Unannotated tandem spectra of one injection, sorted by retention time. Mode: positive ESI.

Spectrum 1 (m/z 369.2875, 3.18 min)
{"msms": {"253.2502": 114, "271.2661": 39, "327.2881": 688, "345.2984": 243, "351.3073": 55, "362.3280": 37, "369.2861": 1000}}

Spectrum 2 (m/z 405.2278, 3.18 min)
{"msms": {"327.2878": 279, "341.2355": 147, "345.2983": 100, "359.2469": 90, "369.2869": 1000, "405.2274": 112}}

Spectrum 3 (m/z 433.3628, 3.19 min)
{"msms": {"119.0807": 50, "327.2851": 315, "341.2346": 402, "345.2980": 161, "355.2456": 86, "359.2457": 291, "367.2779": 125, "369.2874": 1000, "373.2869": 119, "383.2908": 76, "405.2275": 98, "405.2642": 65, "405.2899": 85, "405.3383": 123, "405.3620": 172, "405.3796": 85, "416.2163": 103, "423.2363": 120, "433.3596": 764}}

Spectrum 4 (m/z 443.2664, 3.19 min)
{"msms": {"309.2120": 72, "323.2223": 210, "327.2203": 359, "341.2347": 1000, "345.2271": 227, "359.2459": 635, "360.2509": 50, "369.2843": 83, "373.2819": 77, "383.2439": 258, "383.2701": 117, "401.2536": 214, "401.2872": 52, "433.3614": 230, "443.2652": 633}}

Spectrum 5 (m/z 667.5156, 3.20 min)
{"msms": {"219.1732": 91, "220.1764": 95, "221.1798": 43, "327.2199": 112, "341.2344": 154, "345.2282": 76, "359.2461": 76, "383.2457": 45, "599.4601": 997, "607.4937": 264, "667.5152": 1000}}

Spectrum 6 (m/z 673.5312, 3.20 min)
{"msms": {"327.2195": 96, "329.2416": 1000, "341.2347": 101, "345.2297": 64, "359.2436": 70, "367.2797": 153, "389.2656": 55, "599.4604": 172, "607.4933": 73, "667.5132": 487, "673.5329": 564}}

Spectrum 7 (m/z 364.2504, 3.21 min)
{"msms": {"57.0735": 50, "71.0867": 43, "151.0936": 50, "253.2509": 100, "254.2584": 95, "255.2558": 151, "267.1978": 49, "302.3029": 174, "323.2260": 73, "327.2927": 101, "328.2955": 54, "329.2411": 40, "329.2943": 1000, "341.2341": 375, "347.3028": 667, "359.2452": 249}}

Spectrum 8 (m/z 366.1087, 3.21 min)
{"msms": {"102.0883": 201, "241.1216": 88, "255.2602": 68, "279.0932": 47, "302.3002": 49, "327.2947": 115, "328.2918": 77, "329.2449": 51, "329.2961": 1000, "329.3256": 142, "341.2398": 350, "347.3068": 991, "359.2395": 415, "359.2597": 81, "359.2913": 161, "364.1673": 108, "364.3235": 189}}

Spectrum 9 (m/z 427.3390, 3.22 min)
{"msms": {"175.0447": 53, "301.1388": 60, "361.2760": 115, "413.2657": 1000, "413.3214": 78, "427.3358": 770}}

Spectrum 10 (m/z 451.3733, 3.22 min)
{"msms": {"361.2807": 94, "362.2691": 48, "367.2882": 21, "369.2894": 43, "413.2529": 97, "413.2675": 117, "427.2815": 63, "427.3358": 459, "427.3617": 59, "451.3735": 1000}}

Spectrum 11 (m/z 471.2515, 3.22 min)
{"msms": {"329.2321": 25, "408.4041": 23, "413.2569": 62, "427.2473": 23, "427.2736": 40, "427.3327": 43, "451.2730": 24, "451.3719": 538, "454.3065": 42, "471.2545": 1000}}

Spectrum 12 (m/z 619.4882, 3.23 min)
{"msms": {"219.1734": 27, "339.2498": 98, "384.1879": 27, "562.4196": 24, "602.3532": 497, "602.4785": 29, "619.4881": 1000}}

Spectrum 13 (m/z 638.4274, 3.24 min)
{"msms": {"59.0631": 59, "339.2487": 133, "602.3551": 130, "619.3289": 256, "619.4874": 1000, "638.4252": 179}}

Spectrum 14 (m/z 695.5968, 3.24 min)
{"msms": {"351.3065": 1000, "602.3560": 45, "619.3268": 55, "619.4866": 308, "638.4182": 96, "695.5944": 262}}

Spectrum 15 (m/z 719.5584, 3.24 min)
{"msms": {"351.3069": 420, "619.4835": 52, "638.4265": 18, "695.3521": 20, "695.4376": 18, "695.4887": 34, "695.5947": 102, "719.5570": 1000}}

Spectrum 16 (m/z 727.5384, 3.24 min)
{"msms": {"327.2194": 65, "345.2310": 62, "351.3062": 53, "383.2482": 66, "443.2663": 198, "607.4929": 96, "667.5146": 1000, "719.5580": 615, "727.5394": 100}}

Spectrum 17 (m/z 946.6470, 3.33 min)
{"msms": {"367.2804": 229, "602.3531": 1000, "946.6440": 112}}

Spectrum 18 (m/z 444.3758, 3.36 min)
{"msms": {"59.0628": 1000, "342.2448": 65, "399.2503": 41, "427.3019": 55, "431.1725": 46, "431.2484": 67, "431.3464": 44, "431.3814": 402, "444.3766": 929}}

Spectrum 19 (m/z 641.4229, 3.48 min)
{"msms": {"219.1733": 1000, "279.2331": 292, "297.2484": 127, "391.3622": 47, "405.3701": 133, "477.3809": 57, "523.4509": 142, "532.2792": 70, "541.4594": 452, "559.4719": 996, "577.4777": 575, "594.3990": 74, "594.4663": 200, "594.5103": 158, "594.5493": 47, "624.3842": 104, "641.4293": 766}}

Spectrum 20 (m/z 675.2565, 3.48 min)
{"msms": {"219.1736": 745, "284.2973": 37, "335.1162": 30, "405.3740": 89, "419.3898": 45, "541.4592": 38, "559.4734": 239, "577.4460": 40, "577.4829": 352, "582.3812": 40, "594.4885": 67, "615.4208": 41, "615.4318": 62, "624.4077": 62, "641.2929": 42, "641.4006": 105, "641.4301": 378, "641.4658": 208, "673.0922": 57, "675.2542": 1000}}

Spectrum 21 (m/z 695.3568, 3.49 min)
{"msms": {"59.0628": 61, "581.2751": 25, "637.3348": 135, "682.3609": 380, "695.3538": 1000}}

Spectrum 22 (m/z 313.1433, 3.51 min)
{"msms": {"91.0551": 375, "149.0226": 1000, "195.0563": 173, "205.0820": 71, "205.1073": 47, "261.1095": 53, "261.1229": 80}}

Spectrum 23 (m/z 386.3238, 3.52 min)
{"msms": {"59.0577": 45, "135.1187": 103, "229.1421": 45, "333.3470": 108, "341.2684": 272, "348.2693": 55, "363.1375": 169, "363.2456": 1000, "369.1247": 170, "369.2644": 283, "371.2006": 284, "371.3366": 455}}

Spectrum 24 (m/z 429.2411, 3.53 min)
{"msms": {"165.0916": 42, "391.2844": 138, "413.2627": 1000, "425.3222": 482, "429.2421": 454}}

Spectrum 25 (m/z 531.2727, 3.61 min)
{"msms": {"119.0849": 469, "133.0641": 130, "235.1485": 33, "243.0972": 24, "263.1298": 20, "307.1189": 36, "391.2843": 22, "397.1995": 103, "411.1791": 63, "478.3864": 318, "531.2713": 1000}}

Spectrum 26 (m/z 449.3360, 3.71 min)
{"msms": {"59.0625": 1000, "423.3435": 592, "449.3354": 461}}

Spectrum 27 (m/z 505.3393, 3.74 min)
{"msms": {"59.0630": 276, "115.0864": 76, "120.0906": 24, "146.1051": 13, "149.0214": 13, "173.0444": 21, "303.1781": 32, "355.2425": 51, "355.2592": 21, "373.2583": 32, "381.2973": 305, "397.2681": 206, "397.2812": 98, "397.3059": 98, "418.9478": 22, "423.3416": 22, "429.3682": 56, "447.3759": 46, "459.4349": 23, "505.3383": 1000}}

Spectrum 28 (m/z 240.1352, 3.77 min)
{"msms": {"84.0837": 66, "85.0404": 200, "127.0860": 854, "129.0437": 38, "149.0215": 90, "195.1233": 47, "198.0906": 131, "223.1180": 43, "240.1322": 1000}}

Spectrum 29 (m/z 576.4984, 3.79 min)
{"msms": {"119.0846": 56, "279.2309": 434, "305.2493": 47, "461.3568": 43, "523.4489": 86, "531.2706": 80, "541.4576": 151, "559.4674": 1000, "576.4924": 745}}

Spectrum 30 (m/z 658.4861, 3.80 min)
{"msms": {"133.0648": 28, "177.0896": 316, "279.2287": 29, "417.3722": 13, "447.3466": 17, "459.2578": 42, "523.4507": 30, "531.2731": 14, "541.4585": 43, "558.4702": 22, "559.4678": 237, "576.3288": 17, "576.4891": 118, "598.4144": 42, "641.4536": 18, "658.4849": 1000}}

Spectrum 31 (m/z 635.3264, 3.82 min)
{"msms": {"467.1354": 63, "523.1967": 94, "538.4205": 1000, "579.2596": 171, "635.3242": 896}}

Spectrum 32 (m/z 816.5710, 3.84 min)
{"msms": {"184.0724": 188, "788.5371": 403, "798.5591": 151, "816.5694": 1000}}

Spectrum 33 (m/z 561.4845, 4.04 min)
{"msms": {"297.2781": 154, "419.3856": 27, "430.3875": 604, "543.4798": 52, "561.4843": 1000}}

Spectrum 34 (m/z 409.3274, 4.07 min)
{"msms": {"149.0231": 1000, "150.0265": 484, "167.0336": 139, "168.0370": 77, "279.1581": 51, "280.1612": 92, "312.3250": 121, "392.2864": 603, "409.3271": 144}}

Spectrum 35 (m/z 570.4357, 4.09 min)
{"msms": {"133.0640": 73, "177.0900": 702, "371.2054": 106, "478.3847": 494, "489.4677": 93, "517.4580": 111, "535.4673": 66, "553.4809": 58, "570.4343": 1000}}

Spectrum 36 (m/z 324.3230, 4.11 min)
{"msms": {"59.0493": 27, "69.0710": 23, "81.0763": 33, "86.0986": 30, "115.0741": 35, "149.0230": 112, "177.0081": 25, "177.0418": 34, "195.0145": 71, "195.0499": 58, "201.0451": 26, "219.0562": 146, "219.0891": 34, "231.1596": 21, "237.0320": 28, "237.0657": 43, "279.0932": 520, "279.1817": 23, "279.2335": 23, "281.0845": 31, "289.2910": 24, "307.1761": 32, "307.3038": 111, "324.3240": 1000}}

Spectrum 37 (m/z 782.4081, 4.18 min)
{"msms": {"184.0724": 41, "766.4338": 363, "782.4096": 1000}}

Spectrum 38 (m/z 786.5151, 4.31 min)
{"msms": {"59.0624": 75, "184.0729": 43, "750.4426": 190, "768.5471": 19, "786.5117": 1000}}

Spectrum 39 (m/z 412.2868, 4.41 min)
{"msms": {"325.3284": 40, "383.3320": 1000, "395.2628": 115, "412.2929": 189}}

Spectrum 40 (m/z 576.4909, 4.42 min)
{"msms": {"209.1528": 41, "279.2310": 344, "383.3302": 65, "412.2861": 69, "523.4511": 93, "541.4564": 203, "559.4688": 1000, "576.4935": 545}}

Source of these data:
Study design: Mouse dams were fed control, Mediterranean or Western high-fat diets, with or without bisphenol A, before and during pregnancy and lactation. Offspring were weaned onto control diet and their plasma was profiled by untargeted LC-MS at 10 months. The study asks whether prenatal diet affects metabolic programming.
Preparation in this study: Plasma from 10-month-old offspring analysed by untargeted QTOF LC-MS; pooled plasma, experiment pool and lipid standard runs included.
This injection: run type: pooled QC
Dataset: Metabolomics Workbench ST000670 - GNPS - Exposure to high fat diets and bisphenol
